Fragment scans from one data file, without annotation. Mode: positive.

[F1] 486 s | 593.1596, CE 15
peak_mz = [593.159, 351.032, 369.043, 410.123, 307.042, 325.054, 241.200, 244.982, 377.372, 537.902]
relInt = [100, 36, 16, 9, 4, 3, 3, 3, 3, 3]

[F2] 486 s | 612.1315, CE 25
peak_mz = [326.014, 258.971, 370.004, 240.960, 256.062, 259.968, 327.014, 239.963, 241.958, 257.974]
relInt = [100, 24, 14, 10, 10, 8, 8, 8, 7, 6]

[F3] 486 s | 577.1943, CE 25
peak_mz = [335.067, 373.015, 265.116, 206.025, 326.013, 152.032, 351.033, 391.026]
relInt = [100, 5, 5, 4, 3, 3, 2, 2]

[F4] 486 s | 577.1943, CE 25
peak_mz = [335.067, 326.013, 258.971, 178.226, 265.115, 351.032, 206.024, 370.003, 239.962, 240.960]
relInt = [100, 20, 5, 5, 3, 3, 3, 3, 2, 2]

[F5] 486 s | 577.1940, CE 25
peak_mz = [335.067, 326.013, 265.116, 206.024, 152.032]
relInt = [100, 6, 5, 3, 2]

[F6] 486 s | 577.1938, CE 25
peak_mz = [335.067, 326.013, 221.925, 261.225, 482.243, 135.857, 479.455, 210.024, 109.884, 224.928]
relInt = [100, 7, 6, 6, 6, 6, 6, 6, 5, 5]

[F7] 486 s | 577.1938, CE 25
peak_mz = [335.067, 326.012, 206.024, 258.971, 265.115, 447.982, 372.788, 143.041, 270.205, 351.031]
relInt = [100, 9, 4, 4, 3, 3, 3, 3, 3, 3]

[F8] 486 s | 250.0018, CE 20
peak_mz = [196.975, 226.985, 214.985, 122.027, 227.023, 244.996, 209.012, 164.038, 250.001, 178.964]
relInt = [100, 64, 40, 21, 19, 18, 17, 15, 12, 5]

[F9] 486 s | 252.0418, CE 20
peak_mz = [252.040, 208.014, 181.999, 229.075, 163.988, 228.914, 247.086, 205.999, 250.025, 217.145]
relInt = [100, 67, 34, 29, 24, 17, 14, 13, 11, 10]

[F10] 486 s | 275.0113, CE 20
peak_mz = [208.005, 233.985, 231.021, 189.995, 233.022, 251.995, 205.990, 203.011, 192.033, 210.044]
relInt = [100, 43, 37, 28, 17, 16, 11, 10, 10, 8]

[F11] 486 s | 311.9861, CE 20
peak_mz = [227.023, 209.012, 284.174, 288.881, 270.870, 283.170, 74.097, 227.996, 178.228, 251.899]
relInt = [100, 82, 22, 18, 15, 14, 11, 10, 9, 8]

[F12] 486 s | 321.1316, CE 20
peak_mz = [321.132, 303.142, 275.122, 277.048, 277.096, 295.038, 259.076, 156.991, 247.038, 277.029]
relInt = [100, 5, 5, 4, 2, 2, 2, 2, 2, 2]

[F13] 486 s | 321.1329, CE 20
peak_mz = [321.132, 275.121, 303.142, 298.006, 277.049, 279.007, 235.017, 277.028, 236.002, 256.844]
relInt = [100, 4, 3, 3, 3, 3, 2, 2, 2, 2]

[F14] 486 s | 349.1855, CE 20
peak_mz = [349.183, 327.032, 309.022, 144.045, 255.995, 237.984, 186.002, 323.037, 178.227, 219.989]
relInt = [100, 11, 7, 5, 3, 3, 2, 2, 2, 2]

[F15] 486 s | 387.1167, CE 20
peak_mz = [326.063, 200.049, 156.059, 229.039, 211.097, 178.227, 327.041, 271.049, 174.016, 345.057]
relInt = [100, 29, 26, 26, 21, 15, 15, 13, 12, 8]

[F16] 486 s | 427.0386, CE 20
peak_mz = [323.015, 339.039, 367.005, 311.043, 255.973, 343.164, 399.015, 293.033, 237.963, 321.028]
relInt = [100, 26, 23, 18, 18, 12, 12, 11, 10, 8]

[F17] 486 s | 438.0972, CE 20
peak_mz = [208.043, 402.076, 277.064, 262.109, 301.066, 319.075, 178.215, 378.078, 75.895, 136.040]
relInt = [100, 17, 13, 10, 8, 6, 5, 5, 5, 5]

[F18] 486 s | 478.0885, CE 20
peak_mz = [416.089, 178.225, 302.102]
relInt = [100, 3, 2]

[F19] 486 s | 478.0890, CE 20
peak_mz = [416.089, 478.093, 307.082]
relInt = [100, 3, 2]

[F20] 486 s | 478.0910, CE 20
peak_mz = [416.089, 178.226, 398.056, 307.080, 233.054, 127.050, 371.658, 258.889, 468.120, 450.707]
relInt = [100, 6, 4, 3, 3, 3, 2, 2, 2, 2]

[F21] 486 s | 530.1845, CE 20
peak_mz = [530.185, 410.124, 366.134, 299.092, 317.102, 273.113, 322.144, 255.102, 265.116, 288.102]
relInt = [100, 71, 22, 11, 10, 10, 9, 8, 8, 6]

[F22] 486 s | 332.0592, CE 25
peak_mz = [208.043, 240.001, 258.011, 307.043, 271.075, 325.053, 182.027, 166.032, 140.017, 184.043]
relInt = [100, 65, 51, 43, 23, 22, 20, 17, 14, 13]

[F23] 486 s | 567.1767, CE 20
peak_mz = [345.132, 480.200, 344.128, 524.190, 259.076, 260.079, 463.174, 265.118, 277.086, 378.121]
relInt = [100, 88, 63, 61, 55, 47, 23, 21, 20, 18]

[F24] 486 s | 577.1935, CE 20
peak_mz = [335.067, 326.013, 373.013, 547.651, 109.006, 265.116, 401.782, 376.999, 498.240, 125.878]
relInt = [100, 6, 4, 4, 4, 4, 4, 4, 4, 4]

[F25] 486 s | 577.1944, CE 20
peak_mz = [335.067, 326.013, 351.032, 373.012, 265.116, 370.003, 559.830, 68.887, 397.135, 170.880]
relInt = [100, 5, 5, 4, 4, 3, 3, 3, 3, 2]

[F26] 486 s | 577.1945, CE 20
peak_mz = [335.067, 265.116, 178.227, 326.014, 370.004]
relInt = [100, 5, 4, 3, 3]

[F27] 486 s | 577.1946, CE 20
peak_mz = [335.067, 326.013, 351.032, 265.116, 393.991]
relInt = [100, 4, 4, 3, 2]

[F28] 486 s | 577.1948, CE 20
peak_mz = [335.068, 326.014, 265.116, 370.004]
relInt = [100, 8, 5, 3]

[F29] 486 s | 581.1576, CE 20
peak_mz = [273.053, 291.063, 317.042, 358.105, 476.147, 493.174, 409.105, 274.039, 359.089, 537.164]
relInt = [100, 70, 43, 33, 23, 22, 20, 19, 17, 16]

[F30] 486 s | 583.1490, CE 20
peak_mz = [275.048, 276.051, 293.059, 294.061, 319.038, 320.041, 496.172, 361.105, 479.146, 540.162]
relInt = [100, 89, 50, 48, 37, 36, 33, 32, 32, 24]

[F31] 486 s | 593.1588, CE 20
peak_mz = [351.032, 369.043, 593.158, 307.043, 410.123, 325.053, 420.126, 417.140, 265.115, 335.068]
relInt = [100, 54, 49, 18, 15, 12, 9, 8, 6, 6]

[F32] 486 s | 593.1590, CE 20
peak_mz = [351.032, 593.158, 369.042, 307.042, 410.123, 325.053, 178.227, 420.127, 464.117, 352.034]
relInt = [100, 48, 45, 17, 15, 11, 11, 6, 5, 5]

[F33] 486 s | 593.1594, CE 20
peak_mz = [351.033, 593.159, 369.043, 307.043, 410.124, 325.054, 464.117, 352.036, 420.126, 351.008]
relInt = [100, 43, 41, 18, 16, 10, 7, 6, 5, 3]

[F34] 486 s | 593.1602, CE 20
peak_mz = [351.033, 593.160, 369.043, 307.043, 410.124, 325.053, 464.117, 265.116, 420.127, 299.092]
relInt = [100, 61, 46, 20, 15, 11, 9, 7, 6, 6]

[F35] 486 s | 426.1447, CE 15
peak_mz = [114.066, 323.015, 322.006, 367.005, 313.086, 296.987, 365.995]
relInt = [100, 10, 9, 7, 5, 4, 3]

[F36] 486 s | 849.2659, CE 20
peak_mz = [277.049, 321.039, 295.059, 585.150]
relInt = [100, 18, 17, 6]

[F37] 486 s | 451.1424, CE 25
peak_mz = [275.110, 275.089, 276.113, 451.144, 325.963]
relInt = [100, 13, 7, 5, 3]

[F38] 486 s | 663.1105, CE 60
peak_mz = [240.000, 258.011, 241.996, 116.002, 134.013, 260.006, 97.992, 241.004, 259.014, 221.990]
relInt = [100, 59, 52, 51, 37, 34, 24, 22, 13, 13]

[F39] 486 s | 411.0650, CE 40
peak_mz = [240.001, 258.011, 258.971, 221.990, 240.960, 230.976, 307.043, 215.952]
relInt = [100, 69, 21, 10, 8, 8, 4, 3]

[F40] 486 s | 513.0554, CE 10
peak_mz = [513.055, 424.029, 412.034, 423.030, 202.046, 425.031, 471.966, 432.531, 433.034, 413.037]
relInt = [100, 63, 9, 4, 4, 4, 3, 2, 2, 2]

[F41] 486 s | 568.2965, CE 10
peak_mz = [568.297, 132.026, 318.863, 238.240, 249.270, 122.152, 189.033, 75.110, 534.378, 559.487]
relInt = [100, 6, 6, 5, 5, 5, 5, 5, 5, 5]

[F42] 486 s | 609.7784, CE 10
peak_mz = [609.778, 367.004, 601.269, 369.006, 389.765, 99.037, 414.409, 237.074, 408.141, 370.002]
relInt = [100, 13, 8, 7, 4, 4, 4, 4, 4, 4]

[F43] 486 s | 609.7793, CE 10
peak_mz = [609.778, 178.226, 600.776, 601.273, 324.892, 371.697, 404.426, 600.472, 215.827, 438.132]
relInt = [100, 11, 6, 5, 5, 5, 4, 4, 4, 4]

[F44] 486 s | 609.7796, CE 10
peak_mz = [609.778, 367.005, 600.773, 178.228, 601.277, 323.014, 319.823, 78.005, 329.891, 379.678]
relInt = [100, 13, 8, 5, 5, 4, 4, 4, 4, 4]

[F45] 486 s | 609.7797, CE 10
peak_mz = [609.778, 600.775, 367.004, 601.270, 381.116, 586.298, 69.025, 427.114, 159.013, 563.130]
relInt = [100, 8, 7, 6, 4, 3, 3, 3, 3, 3]

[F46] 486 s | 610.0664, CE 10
peak_mz = [432.016, 520.537, 432.517, 521.039, 431.018, 521.542, 202.046, 431.519, 433.017, 412.035]
relInt = [100, 59, 38, 35, 10, 10, 6, 6, 5, 5]

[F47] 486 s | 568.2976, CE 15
peak_mz = [568.296, 427.207, 531.819, 532.736, 235.965, 447.214, 63.047, 134.023, 369.241, 486.709]
relInt = [100, 7, 6, 6, 5, 5, 5, 5, 5, 5]

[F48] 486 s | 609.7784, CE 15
peak_mz = [609.778, 367.004, 323.014, 600.774, 524.745, 214.130, 368.006, 601.274, 385.015, 525.246]
relInt = [100, 43, 18, 9, 8, 8, 7, 7, 4, 4]

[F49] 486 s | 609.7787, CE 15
peak_mz = [609.779, 367.004, 323.015, 368.007, 601.269, 524.746, 600.772, 214.130, 369.004, 324.016]
relInt = [100, 47, 28, 12, 9, 8, 7, 6, 5, 4]

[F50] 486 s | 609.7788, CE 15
peak_mz = [609.778, 367.005, 600.773, 601.270, 525.244, 323.015, 214.130, 438.420, 446.339, 267.145]
relInt = [100, 25, 13, 10, 8, 7, 6, 5, 5, 5]

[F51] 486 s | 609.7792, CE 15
peak_mz = [609.778, 367.004, 600.775, 601.268, 323.015, 214.130, 260.920, 524.745, 88.943, 577.044]
relInt = [100, 8, 8, 6, 6, 5, 4, 4, 4, 4]

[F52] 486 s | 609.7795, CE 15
peak_mz = [609.778, 367.005, 323.015, 368.007, 600.772, 369.003, 601.270, 524.743, 324.016, 396.240]
relInt = [100, 66, 25, 13, 9, 9, 7, 6, 6, 5]

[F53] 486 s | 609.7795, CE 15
peak_mz = [609.779, 214.130, 355.072, 601.273, 524.745, 600.775, 186.033, 525.247, 323.015, 314.942]
relInt = [100, 11, 10, 9, 8, 7, 5, 5, 5, 5]

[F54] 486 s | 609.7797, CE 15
peak_mz = [609.779, 367.005, 323.015, 601.268, 214.130, 524.744, 182.824, 473.049, 516.177, 309.889]
relInt = [100, 23, 12, 11, 11, 8, 5, 5, 5, 5]

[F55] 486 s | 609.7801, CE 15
peak_mz = [609.779, 367.004, 323.015, 368.008, 601.266, 524.744, 214.130, 600.772, 238.054, 276.914]
relInt = [100, 57, 21, 12, 9, 8, 8, 7, 4, 4]

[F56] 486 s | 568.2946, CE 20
peak_mz = [568.296, 242.863, 239.221, 141.133, 117.871, 90.938, 63.971, 66.917]
relInt = [100, 8, 7, 6, 5, 4, 4, 3]

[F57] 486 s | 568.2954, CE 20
peak_mz = [568.297, 204.087, 488.102, 93.007, 277.049, 267.753, 377.941, 339.790, 161.013, 144.058]
relInt = [100, 10, 7, 6, 6, 6, 6, 6, 6, 5]

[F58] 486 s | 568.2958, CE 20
peak_mz = [568.296, 554.301, 518.324, 367.181, 441.933, 158.038, 442.265, 448.992, 492.431, 327.036]
relInt = [100, 6, 6, 6, 6, 5, 5, 5, 5, 5]

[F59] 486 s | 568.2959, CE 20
peak_mz = [568.296, 204.086, 304.030, 265.117, 260.040, 302.139, 424.262, 293.940, 311.917, 489.512]
relInt = [100, 5, 3, 3, 3, 3, 2, 2, 2, 2]

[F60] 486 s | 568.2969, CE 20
peak_mz = [568.297, 204.087, 265.116, 554.300, 564.455, 209.893, 448.073, 114.066, 445.041, 561.684]
relInt = [100, 13, 6, 4, 4, 3, 3, 3, 3, 3]

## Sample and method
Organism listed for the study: Homo sapiens
Study: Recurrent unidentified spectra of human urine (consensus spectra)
